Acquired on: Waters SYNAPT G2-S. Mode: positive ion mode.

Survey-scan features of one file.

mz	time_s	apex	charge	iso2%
365.012	548	5.3e2	-	-
363.165	550	6.9e2	-	-
728.924	550	5.4e2	-	-
173.021	551	9.1e2	-	-
273.119	551	5.0e2	-	-
106.050	552	8.1e2	-	-
835.237	552	7.7e2	1	-
832.238	553	2.2e3	1	-
203.066	553	2.1e3	1	-
221.077	553	2.0e3	1	-
335.073	553	9.1e2	-	-
760.219	554	2.1e3	1	-
130.050	554	2.0e3	-	-
175.071	554	6.8e2	-	-
243.059	554	6.0e2	1	-
535.501	555	5.8e2	-	-
298.097	556	1.3e3	-	-
240.268	557	1.3e3	-	-
687.197	557	6.2e2	-	-
328.124	557	5.7e2	-	-
255.134	558	1.5e3	-	-
279.155	558	6.2e2	-	-
545.112	560	1.1e3	-	-
206.045	560	6.7e2	-	-
284.087	560	6.6e2	-	-
638.304	560	5.2e2	-	-
260.087	561	2.7e3	1	-
279.685	561	1.8e3	2	-
126.055	561	1.5e3	-	-
114.066	561	9.9e2	-	-
136.062	561	8.3e2	-	-
810.370	561	7.1e2	-	-
408.051	561	6.8e2	-	-
475.250	561	6.5e2	-	-
400.148	561	5.8e2	-	-
365.103	561	5.4e2	-	-
363.164	561	5.0e2	-	-
236.149	561	5.0e2	-	-
243.044	561	4.9e2	-	-
364.062	562	2.1e3	1	12
332.145	562	2.0e3	-	-
267.133	562	1.6e3	1	-
263.079	562	9.9e2	-	-
242.077	562	8.5e2	-	-
443.166	562	8.3e2	-	-
426.063	562	6.2e2	-	-
180.102	563	2.4e3	1	-
239.139	563	2.4e3	1	-
247.105	563	9.0e2	-	-
773.342	563	8.2e2	-	-
245.056	563	7.9e2	-	-
399.163	563	5.5e2	-	-
253.154	563	5.4e2	-	-
290.145	563	5.1e2	-	-
412.123	564	2.0e3	-	-
268.165	564	1.7e3	1	-
275.160	564	1.4e3	-	-
427.143	564	5.6e2	-	-
287.135	565	2.2e3	-	-
319.125	565	1.2e3	-	-
401.120	565	1.0e3	-	-
347.155	565	8.2e2	-	-
487.159	565	6.6e2	-	-
112.050	565	6.0e2	-	-
573.192	565	5.9e2	1	-
255.105	565	5.3e2	-	-
124.087	566	7.8e2	-	-
248.088	566	7.4e2	-	-
189.135	566	7.1e2	-	-
170.092	566	7.0e2	-	-
659.229	566	6.2e2	-	-
487.154	566	6.1e2	-	-
231.062	566	5.9e2	-	-
116.071	566	5.9e2	-	-
224.140	566	5.0e2	-	-
315.084	568	1.0e3	-	-
248.113	568	7.7e2	-	-
673.276	568	5.2e2	-	-
410.165	569	1.7e3	1	-
210.112	569	1.4e3	1	-
304.161	569	1.4e3	-	-
273.144	569	1.1e3	-	-
331.147	569	7.9e2	-	-
189.087	569	7.3e2	-	-
540.170	569	6.3e2	1	-
303.065	569	6.2e2	-	-
213.123	569	5.2e2	-	-
182.081	570	2.4e3	-	-
358.113	570	2.3e3	-	-
241.116	570	5.0e2	-	-
290.147	572	5.4e2	-	-
347.122	572	5.0e2	-	-
685.202	573	2.0e3	-	-
273.119	573	8.4e2	-	-
249.144	574	1.8e3	-	-
299.109	574	7.5e2	-	-
315.083	574	6.1e2	-	-
170.082	574	5.6e2	-	-
385.146	575	6.5e2	-	-
142.050	576	1.4e3	-	-
152.057	577	1.6e3	-	-
205.154	577	8.3e2	-	-
160.060	577	8.0e2	-	-
459.474	577	6.7e2	-	-
303.062	577	6.7e2	-	-
257.058	577	6.6e2	-	-
124.039	577	5.1e2	-	-
283.138	578	9.0e2	-	-
686.208	578	8.7e2	-	-
303.066	578	7.8e2	-	-
200.037	578	5.7e2	-	-
180.088	579	2.7e3	-	-
137.045	579	5.4e2	-	-
533.218	579	5.1e2	-	-
308.098	580	1.9e3	-	-
688.168	580	1.9e3	-	-
672.194	580	1.8e3	-	-
138.055	580	6.3e2	-	-
277.139	580	5.8e2	-	-
197.044	580	5.7e2	-	-
272.076	580	5.3e2	-	-
470.149	581	1.0e3	-	-
170.080	581	6.0e2	-	-
289.048	582	2.1e3	-	-
307.059	582	1.7e3	-	-
186.022	582	1.5e3	-	-
199.107	582	1.4e3	-	-
819.285	582	1.2e3	-	-
214.017	582	8.3e2	-	-
335.155	582	8.1e2	-	-
147.112	582	6.5e2	-	-
283.128	582	5.3e2	-	-
243.043	584	2.1e3	-	-
284.121	584	8.7e2	-	-
271.038	584	7.9e2	-	-
245.112	584	6.8e2	-	-
348.139	585	1.8e3	-	-
128.034	585	7.8e2	-	-
100.039	585	6.2e2	-	-
146.045	585	6.2e2	-	-
208.169	585	6.0e2	-	-
249.082	585	5.7e2	-	-
576.756	586	1.8e3	2	-
416.860	586	8.1e2	-	-
270.010	586	7.7e2	-	-
526.125	587	2.8e3	-	-
495.095	587	7.6e2	-	-
277.150	587	6.4e2	-	-
182.987	587	5.6e2	-	-
336.893	587	4.9e2	-	-
280.964	589	1.4e3	1	-
289.149	589	5.5e2	-	-
158.951	589	5.3e2	-	-
835.238	590	9.3e2	-	-
276.155	590	8.2e2	-	-
238.037	591	1.8e3	-	-
221.011	591	1.0e3	-	-
616.255	591	8.8e2	1	-
250.037	591	8.2e2	-	-
341.046	592	2.3e3	1	-
534.097	592	2.3e3	-	-
186.021	592	1.3e3	-	-
219.134	592	6.7e2	-	-
142.086	592	5.9e2	-	-
227.101	592	5.5e2	-	-
204.032	593	5.1e2	-	-
123.055	594	7.4e2	-	-
507.060	595	1.6e3	-	-
636.818	596	7.4e2	2	-
233.124	596	6.5e2	-	-
305.303	599	1.7e3	-	-
116.070	599	1.6e3	-	-
315.084	599	8.3e2	-	-
255.105	599	6.8e2	-	-
197.140	599	5.0e2	-	-
158.092	600	1.1e3	1	-
299.109	600	8.5e2	1	-
206.044	600	8.4e2	1	-
130.049	600	6.2e2	-	-
192.049	600	6.1e2	-	-
130.098	601	8.2e2	-	-
561.191	601	5.3e2	-	-
144.102	602	5.2e2	-	-
299.149	603	1.3e3	-	-
223.143	603	8.2e2	-	-
487.157	603	7.2e2	1	-
256.117	603	6.8e2	-	-
401.119	603	6.6e2	-	-
130.097	603	5.5e2	-	-
659.228	603	5.1e2	1	-
255.133	604	2.5e3	-	-
147.112	604	2.1e3	-	-
347.120	604	2.0e3	-	-
136.062	604	8.2e2	-	-
156.065	604	8.0e2	-	-
290.135	604	7.7e2	-	-
246.133	604	7.3e2	-	-
585.289	604	5.7e2	2	-
283.128	604	5.3e2	-	-
313.139	605	7.5e2	-	-
